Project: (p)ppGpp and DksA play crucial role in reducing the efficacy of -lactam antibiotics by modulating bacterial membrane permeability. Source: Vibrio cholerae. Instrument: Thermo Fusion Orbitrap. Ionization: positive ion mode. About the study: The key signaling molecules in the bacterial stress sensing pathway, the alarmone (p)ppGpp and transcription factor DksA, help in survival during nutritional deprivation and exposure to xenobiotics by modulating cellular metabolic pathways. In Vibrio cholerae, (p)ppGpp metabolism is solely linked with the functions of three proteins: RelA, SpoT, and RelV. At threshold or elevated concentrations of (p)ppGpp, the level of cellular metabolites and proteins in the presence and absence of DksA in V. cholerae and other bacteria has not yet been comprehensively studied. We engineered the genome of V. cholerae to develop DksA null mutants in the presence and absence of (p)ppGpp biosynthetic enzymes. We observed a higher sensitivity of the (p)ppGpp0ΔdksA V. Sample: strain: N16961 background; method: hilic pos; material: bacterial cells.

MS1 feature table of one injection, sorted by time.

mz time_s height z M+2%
349.0544 375 1.0e5 1 -
270.1812 375 8.5e4 - -
302.0636 375 5.6e4 - -
213.0159 375 4.8e4 - -
227.1139 375 3.9e4 - -
112.8958 375 3.1e4 - -
284.0530 375 3.0e4 - -
248.0530 375 2.8e4 - -
387.0102 375 2.3e4 - -
195.0053 375 2.0e4 - -
361.2446 375 1.4e4 - -
362.0015 375 1.4e4 - -
308.0642 375 1.3e4 - -
75.0264 375 1.3e4 - -
464.0814 375 1.2e4 - -
208.1333 375 9.8e3 - -
148.0427 377 6.9e4 - -
350.1269 377 5.6e4 - -
360.0691 377 3.7e4 - -
566.9681 377 3.1e4 - -
116.0108 377 2.7e4 - -
101.0711 377 2.4e4 - -
417.2458 377 2.3e4 - -
404.9153 377 1.9e4 - -
508.9626 377 1.6e4 - -
248.0319 377 1.5e4 - -
169.1336 377 1.4e4 - -
232.9014 377 1.3e4 - -
174.1601 377 1.0e4 - -
367.2381 377 8.5e3 - -
244.1292 379 9.9e4 - -
226.1550 379 9.5e4 - -
112.0507 379 9.1e4 - -
329.0035 379 7.9e4 - -
219.0053 379 6.6e4 - -
338.1476 379 6.5e4 - -
237.0159 379 5.6e4 - -
320.9749 379 4.4e4 - -
402.0212 379 4.2e4 - -
403.2301 379 2.7e4 - -
529.0122 379 2.6e4 - -
428.0719 379 2.3e4 - -
346.0413 379 2.3e4 - -
145.0496 379 2.2e4 - -
246.0374 379 2.0e4 - -
308.0742 379 1.8e4 - -
203.1390 379 1.5e4 - -
170.1288 379 1.4e4 - -
562.0932 379 1.4e4 - -
222.1125 379 1.3e4 - -
229.0108 379 1.2e4 - -
634.9347 379 1.0e4 - -
140.9948 379 1.0e4 - -
416.2149 379 8.2e3 - -
559.0228 381 6.9e4 1 -
596.9786 381 5.4e4 - -
258.1102 381 5.1e4 - -
268.0850 381 4.8e4 - -
393.0906 381 4.6e4 - -
227.1390 381 4.1e4 - -
223.0826 381 3.9e4 - -
87.0555 381 3.6e4 - -
366.0796 381 3.5e4 - -
230.1136 381 3.4e4 - -
145.1336 381 2.5e4 - -
503.0562 381 2.4e4 - -
297.2173 381 2.3e4 - -
301.1507 381 2.2e4 - -
256.1656 381 2.1e4 - -
408.0903 381 2.0e4 - -
174.0873 381 1.9e4 - -
220.0482 381 1.8e4 - -
373.1065 381 1.7e4 - -
581.0047 381 1.7e4 - -
129.1023 381 1.6e4 - -
152.0567 381 1.5e4 - -
433.0510 381 1.5e4 - -
190.9573 381 1.1e4 - -
130.0863 381 1.1e4 - -
474.2679 381 1.0e4 - -
175.1078 383 7.0e4 - -
498.0749 383 6.5e4 - -
260.0530 383 4.2e4 - -
205.1183 383 2.7e4 - -
260.1969 383 2.6e4 - -
113.0710 383 2.4e4 - -
315.0799 383 2.2e4 - -
543.0489 383 2.1e4 - -
115.0867 383 1.7e4 - -
171.1128 383 1.6e4 - -
389.2396 383 1.5e4 - -
175.1329 383 1.4e4 - -
491.0567 383 1.3e4 - -
70.0653 383 1.3e4 - -
242.0425 383 1.2e4 - -
351.0589 383 1.1e4 - -
188.9577 383 1.1e4 - -
86.0966 383 9.2e3 - -
172.1526 383 8.9e3 - -
115.0503 383 8.3e3 - -
334.3034 383 7.6e3 - -
168.0768 384 9.0e4 - -
469.0751 384 7.6e4 - -
552.0048 384 5.7e4 - -
291.0476 384 5.3e4 - -
276.0010 384 4.5e4 - -
389.9519 384 4.4e4 - -
375.2350 384 3.2e4 - -
324.1667 384 2.8e4 - -
487.9288 384 2.6e4 - -
536.0309 384 2.6e4 - -
649.9820 384 2.5e4 - -
373.9780 384 2.1e4 - -
259.0214 384 2.0e4 - -
585.9061 384 1.9e4 - -
471.9549 384 1.9e4 - -
293.9732 384 1.6e4 - -
200.0318 384 1.6e4 - -
276.0480 384 1.5e4 - -
338.9470 384 1.5e4 - -
747.9585 384 1.4e4 - -
241.0108 384 1.2e4 - -
347.2290 384 1.1e4 - -
110.0714 386 8.5e4 - -
418.9518 386 4.3e4 - -
375.2240 386 2.7e4 - -
214.0589 386 2.6e4 - -
427.9078 386 1.7e4 - -
623.8618 386 1.5e4 - -
274.1875 386 1.4e4 - -
525.8849 386 1.4e4 - -
411.9340 386 1.1e4 - -
157.0738 386 8.8e3 - -
500.1754 388 9.9e4 1 -
434.9257 388 9.4e4 1 15
472.8816 388 3.9e4 - -
246.1086 388 2.9e4 - -
484.2015 388 2.2e4 - -
668.8355 388 1.7e4 - -
417.1981 388 1.5e4 - -
652.8617 388 1.2e4 - -
429.1383 390 8.7e4 - -
246.0795 390 5.4e4 - -
525.2600 390 4.6e4 - -
180.0866 390 4.0e4 - -
506.7827 390 4.0e4 - -
272.8729 390 3.9e4 - -
490.8086 390 2.8e4 - -
570.8587 390 2.8e4 - -
465.0512 390 2.6e4 - -
456.9077 390 2.3e4 - -
554.8846 390 2.2e4 - -
413.1643 390 2.1e4 - -
608.8146 390 1.3e4 - -
246.9171 390 1.2e4 - -
626.7419 390 1.2e4 - -
158.0964 390 1.1e4 - -
642.7163 390 1.1e4 - -
215.1254 390 9.9e3 - -
410.8037 390 9.8e3 - -
346.1609 390 9.8e3 - -
232.9015 390 9.5e3 - -
237.9788 390 8.6e3 - -
474.8795 390 8.2e3 - -
376.8579 390 7.7e3 - -
370.8496 390 7.3e3 - -
218.9842 390 7.0e3 - -
187.1264 390 7.0e3 - -
232.9588 390 6.5e3 - -
474.8347 390 6.2e3 - -
355.0115 390 6.2e3 - -
320.1453 391 8.4e4 - -
264.0900 391 8.3e4 1 -
544.7386 391 6.7e4 - -
528.7646 391 5.3e4 - -
408.8057 391 4.5e4 - -
392.8317 391 2.6e4 - -
358.1011 391 2.1e4 - -
546.7364 391 2.0e4 - -
664.6977 391 2.0e4 - -
680.6716 391 1.9e4 - -
512.7907 391 1.8e4 - -
357.2498 391 1.7e4 - -
778.6483 391 1.4e4 - -
194.0326 391 1.3e4 - -
702.6535 391 1.1e4 - -
690.8172 391 1.1e4 - -
592.8408 391 1.1e4 - -
354.2851 391 9.9e3 - -
648.7236 391 9.2e3 - -
508.7803 391 8.4e3 - -
762.6749 391 8.3e3 - -
666.6957 391 8.1e3 - -
426.8971 391 7.7e3 - -
800.6300 391 7.2e3 - -
216.9065 391 6.5e3 - -
278.8809 393 3.9e4 - -
210.1700 393 2.7e4 - -
416.9152 393 2.5e4 - -
582.6945 393 2.2e4 - -
